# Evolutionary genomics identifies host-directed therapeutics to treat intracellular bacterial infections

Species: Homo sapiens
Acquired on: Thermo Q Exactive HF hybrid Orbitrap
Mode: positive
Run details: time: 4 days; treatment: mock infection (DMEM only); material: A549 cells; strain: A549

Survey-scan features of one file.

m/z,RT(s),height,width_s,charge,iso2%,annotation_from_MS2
798.6372,371,1.3e8,6,1,12,PC O-38:3; C46H88NO7P [M+H]+
752.5598,372,4.0e8,5,1,13,
785.6546,372,7.9e7,5,1,14,SM 40:2;O2; C45H89N2O6P [M+H]+
1504.1097,372,1.8e7,4,1,51,
865.6523,372,1.1e7,11,-,-,
1514.1528,372,1.7e7,5,1,-,
759.6394,373,4.6e7,5,1,-,SM 38:1;O2; C43H87N2O6P [M+H]+
770.5698,373,4.1e7,10,1,18,C43H81NO8P+
762.6014,373,6.2e8,5,1,12,
728.5597,373,1.1e8,7,1,12,
778.5750,373,2.1e7,5,1,-,
820.6221,373,1.7e7,5,1,-,C46H88NNaO7P+
1540.1677,373,1.5e7,5,1,-,
1524.1871,373,1.3e7,7,1,51,
1490.1529,373,1.2e7,5,1,-,
784.6216,374,1.7e7,5,-,-,C45H87NO7P+
1550.2111,375,3.7e7,4,1,56,
758.6064,375,3.4e7,11,-,-,C43H85NO7P+
705.5593,375,1.2e7,10,1,-,
1516.1666,375,1.7e7,10,1,54,
1560.2324,375,1.4e7,5,1,-,
759.6091,376,1.4e7,5,-,-,
1577.2297,377,1.5e8,6,-,-,
788.6170,378,2.9e9,7,1,14,PC 36:1; C44H86NO8P [M+H]+
811.6693,378,1.5e8,7,1,15,SM 42:3;O2; C47H91N2O6P [M+H]+
818.5914,378,1.3e7,13,-,-,PS 38:1; C44H84NO10P [M+H]+
301.7964,378,1.2e7,3,-,-,
1576.2262,378,1.6e8,5,-,-,
1578.2329,378,7.8e7,5,1,13,
1558.1788,380,3.1e7,3,1,51,
796.5850,382,1.9e7,5,1,-,C45H83NO8P+
740.5592,382,1.8e7,5,1,-,
770.5703,382,3.1e8,5,1,13,
584.5255,382,2.8e7,3,1,9,DG 32:1; C35H66O5 [M+NH4]+
1540.1322,382,1.7e7,4,1,51,
845.6110,382,1.1e7,10,1,-,
1584.1950,383,1.1e7,5,1,-,
814.6326,383,6.4e8,10,1,16,PC 38:2; C46H88NO8P [M+H]+
760.6219,383,7.7e7,5,1,11,PC O-35:1; C43H86NO7P [M+H]+
798.6375,384,2.5e8,6,1,14,PC O-38:3; C46H88NO7P [M+H]+
524.5408,384,2.5e7,4,1,9,
844.6071,384,2.4e7,10,-,-,PS 40:2; C46H86NO10P [M+H]+
772.6221,385,7.5e7,5,1,15,PC O-36:2; C44H86NO7P [M+H]+
824.6529,386,7.3e7,6,1,15,PC O-40:4; C48H90NO7P [M+H]+
778.5754,386,4.6e7,5,1,-,
720.5548,386,3.0e7,5,1,11,
776.6169,386,2.4e7,5,1,13,PC 35:0; C43H86NO8P [M+H]+
660.5569,386,2.2e7,6,1,11,DG 38:5; C41H70O5 [M+NH4]+
566.5513,386,1.4e7,5,1,10,Cer 36:1;O2; C36H71NO3 [M+H]+
610.5412,387,6.0e7,9,1,8,
811.6699,387,2.0e8,6,1,15,SM 42:3;O2; C47H91N2O6P [M+H]+
796.6223,387,1.9e8,5,1,-,
822.6369,387,3.5e7,12,1,-,PC O-40:5; C48H88NO7P [M+H]+
786.6383,387,3.2e7,10,-,-,
840.6482,388,1.4e8,10,-,-,
842.6543,388,2.1e7,9,1,4,
785.6548,389,3.4e7,5,-,-,SM 40:2;O2; C45H89N2O6P [M+H]+
841.6514,390,7.3e7,10,-,-,
787.6388,390,1.5e7,9,-,-,
746.5705,390,6.4e8,5,1,12,
754.5749,390,9.9e7,6,1,-,
1492.1322,390,5.7e7,4,1,44,
802.6324,390,4.4e7,13,1,15,PC 37:1; C45H88NO8P [M+H]+
605.5508,390,1.8e7,5,1,10,C39H73O4+
1500.1372,391,1.6e7,5,1,43,
716.5596,391,1.1e7,11,-,-,
799.6709,391,1.4e8,4,1,15,SM 41:2;O2; C46H91N2O6P [M+H]+
773.6552,391,1.4e7,2,1,12,C44H89N2O6P [M+H]+
746.6055,392,7.6e7,5,1,-,
848.6533,392,1.4e7,6,1,-,PC O-42:6; C50H90NO7P [M+H]+
831.6956,392,1.3e7,5,1,-,C47H96N2O7P+
798.6377,393,2.2e8,5,-,-,PC O-38:3; C46H88NO7P [M+H]+
866.6638,393,2.8e7,12,1,-,
822.6005,394,1.2e7,6,1,21,
636.5568,394,1.7e7,8,1,14,DG 36:3; C39H70O5 [M+NH4]+
799.6393,394,8.9e7,5,-,-,
772.6220,395,5.8e8,5,1,-,PC O-36:2; C44H86NO7P [M+H]+
1544.2374,395,1.6e7,4,1,-,
1265.8464,395,1.3e7,4,1,31,
1520.2370,397,2.3e7,3,1,-,
1546.2493,397,1.5e7,5,1,-,
748.6222,398,6.2e8,5,1,13,
799.6710,398,1.6e7,4,-,-,C46H91N2O6P [M+H]+
1496.2371,398,1.5e7,4,1,47,C84H173N2O14P2+
828.6481,399,2.0e7,8,1,-,C47H91NO8P+
1522.2492,399,1.8e7,6,1,42,
780.5904,400,2.6e7,12,1,25,
803.6655,400,2.4e7,5,1,15,
754.5751,400,1.7e8,5,1,14,
565.5672,401,4.6e7,6,1,9,
666.6877,401,1.7e7,6,1,13,
652.6720,401,1.5e7,6,1,11,
1528.2060,402,1.4e7,5,1,46,
774.6376,402,8.1e8,6,1,14,PC O-36:1; C44H88NO7P [M+H]+
1548.2682,402,2.1e7,6,1,50,
796.6194,404,2.0e7,6,1,-,
892.6796,404,1.6e7,7,1,18,PC 44:5; C52H94NO8P [M+H]+
824.6533,404,2.8e7,7,1,-,PC O-40:4; C48H90NO7P [M+H]+
850.6690,405,1.6e7,6,1,20,PC O-42:5; C50H92NO7P [M+H]+
644.5619,406,5.9e7,4,1,11,
829.6814,406,2.4e7,6,1,-,
627.5355,406,2.0e7,4,1,11,
649.5170,406,1.1e7,3,1,12,
670.5775,407,1.4e7,4,1,-,
800.6534,408,2.1e8,5,1,15,PC O-38:2; C46H90NO7P [M+H]+
835.6668,409,1.6e7,8,1,17,C47H93N2NaO6P+
730.5752,409,1.2e8,6,1,11,
1543.2528,409,1.6e7,5,1,48,
798.6013,410,1.6e7,6,1,-,C45H85NO8P+
813.6851,412,1.3e9,6,1,15,SM 42:2;O2; C47H93N2O6P [M+H]+
787.6696,413,4.0e8,5,1,13,
790.6325,413,3.2e7,5,1,-,PC 36:0; C44H88NO8P [M+H]+
636.5568,415,1.4e7,4,1,-,DG 36:3; C39H70O5 [M+NH4]+
548.5043,415,1.3e8,3,1,7,
475.4150,415,1.3e7,4,1,8,
817.6504,416,9.5e7,7,1,6,
839.7009,416,5.0e7,6,1,-,SM 44:3;O2; C49H95N2O6P [M+H]+
756.5907,416,2.9e7,8,1,-,
846.6225,416,2.1e7,13,1,14,PS 40:1; C46H88NO10P [M+H]+
872.6383,416,1.7e7,10,1,15,PS 42:2; C48H90NO10P [M+H]+
816.6483,417,1.9e8,8,-,-,PC 38:1; C46H90NO8P [M+H]+
829.6799,417,1.4e7,5,1,-,
586.5412,419,1.1e7,4,1,-,DG 32:0; C35H68O5 [M+NH4]+
842.6639,419,1.8e8,7,1,16,PC 40:2; C48H92NO8P [M+H]+
892.6795,420,1.0e7,5,-,-,PC 44:5; C52H94NO8P [M+H]+
646.5774,420,1.8e7,5,1,11,
788.6527,420,1.2e7,7,1,-,PC O-37:1; C45H90NO7P [M+H]+
868.6796,422,6.5e7,9,1,17,PC 42:3; C50H94NO8P [M+H]+
662.5726,423,1.7e8,5,1,11,DG 38:4; C41H72O5 [M+NH4]+
612.5570,423,1.3e8,4,1,9,DG 34:1; C37H70O5 [M+NH4]+
617.5122,423,3.6e7,6,1,9,
577.5192,423,1.3e7,4,1,-,C37H69O4+
826.6712,423,4.7e7,14,1,14,PC O-40:3; C48H92NO7P [M+H]+
667.5277,423,2.8e7,5,1,13,
339.2894,423,1.7e7,6,1,3,C21H39O3+
815.7005,425,9.9e7,6,1,-,SM 42:1;O2; C47H95N2O6P [M+H]+
638.5725,426,9.9e7,6,1,10,DG 36:2; C39H72O5 [M+NH4]+
789.6857,426,3.5e7,6,1,13,SM 40:0;O2; C45H93N2O6P [M+H]+
643.5278,426,2.5e7,7,1,-,C39H72NaO5+
810.6826,428,3.3e7,6,1,16,HexCer 42:2;O2; C48H91NO8 [M+H]+
774.6016,428,1.2e7,9,1,14,C43H85NO8P+
782.6067,429,2.0e7,6,1,-,
784.6670,430,1.3e7,6,1,-,HexCer 40:1;O2; C46H89NO8 [M+H]+
894.6952,430,1.2e7,10,1,19,PC 44:4; C52H96NO8P [M+H]+
827.7026,431,4.9e7,5,1,16,
850.6324,431,1.1e7,6,1,16,C49H89NO8P+
800.6170,432,1.9e7,9,1,-,C45H87NO8P+
801.6867,433,1.5e8,5,1,14,
646.6138,433,3.0e7,5,1,11,
800.6543,433,3.9e7,7,-,-,PC O-38:2; C46H90NO7P [M+H]+
826.6701,434,2.2e7,8,-,-,PC O-40:3; C48H92NO7P [M+H]+
776.6535,438,3.2e7,5,1,14,PC O-36:0; C44H90NO7P [M+H]+
831.6956,439,7.1e7,5,1,15,C47H96N2O7P+
814.6774,439,1.7e7,5,1,-,
802.6692,440,1.3e8,6,1,14,PC O-38:1; C46H92NO7P [M+H]+
828.6840,442,3.5e7,7,1,15,PC O-40:2; C48H94NO7P [M+H]+
646.6141,442,1.3e7,5,1,12,Cer 42:3;O2; C42H79NO3 [M+H]+
593.5987,443,1.2e7,5,1,9,
669.5437,443,1.3e7,6,1,11,
664.5884,444,3.0e7,6,1,11,
822.6745,445,1.7e7,7,1,14,
672.5934,447,1.1e7,5,1,15,
758.6068,449,1.9e7,6,1,-,
841.7166,450,1.5e8,5,1,16,SM 44:2;O2; C49H97N2O6P [M+H]+
844.6798,451,8.5e7,8,1,15,PC 40:1; C48H94NO8P [M+H]+
815.7013,453,1.3e9,6,1,15,SM 42:1;O2; C47H95N2O6P [M+H]+
837.6829,454,3.0e7,7,1,16,
874.6549,454,1.1e7,7,-,-,PS 42:1; C48H92NO10P [M+H]+
870.6955,454,1.8e8,6,1,15,PC 42:2; C50H96NO8P [M+H]+
664.5885,454,1.2e8,6,1,11,
896.7111,455,5.1e7,6,1,18,PC 44:3; C52H98NO8P [M+H]+
669.5434,455,2.0e7,3,1,11,
664.6238,456,1.2e7,5,1,-,
581.5511,456,3.2e7,5,1,10,
555.5354,456,1.7e7,4,1,9,
598.5777,456,1.6e7,5,1,9,
577.5174,456,1.2e7,4,1,7,
603.5331,458,1.8e7,6,1,9,
828.6932,458,1.6e8,5,1,16,
810.6823,458,3.0e7,5,1,14,HexCer 42:2;O2; C48H91NO8 [M+H]+
850.6750,459,1.7e7,6,-,-,
640.5885,462,2.0e7,7,1,10,DG 36:1; C39H74O5 [M+NH4]+
645.5439,462,1.6e7,6,1,10,
817.7168,466,2.6e7,5,1,16,SM 42:0;O2; C47H97N2O6P [M+H]+
670.6116,466,2.2e7,6,1,11,
828.6482,466,1.2e7,7,1,14,C47H91NO8P+
666.6040,466,1.6e7,9,1,-,
648.6298,467,1.1e8,6,1,11,Cer 42:2;O2; C42H81NO3 [M+H]+
630.6192,467,3.1e7,6,1,-,
812.6984,469,4.4e7,6,1,16,HexCer 42:1;O2; C48H93NO8 [M+H]+
622.6142,469,2.7e7,5,1,9,Cer 40:1;O2; C40H79NO3 [M+H]+
632.6346,469,2.3e7,6,1,10,
834.6801,469,1.5e7,7,1,16,
829.7192,472,2.5e7,6,1,16,
830.7005,477,1.5e7,8,1,16,PC O-40:1; C48H96NO7P [M+H]+
872.7113,488,2.7e7,11,1,17,PC 42:1; C50H98NO8P [M+H]+
636.6298,488,1.4e7,5,1,10,Cer 41:1;O2; C41H81NO3 [M+H]+
666.6403,489,3.0e7,5,1,13,
648.6298,489,1.4e7,9,1,-,
688.6222,489,1.2e7,6,1,-,
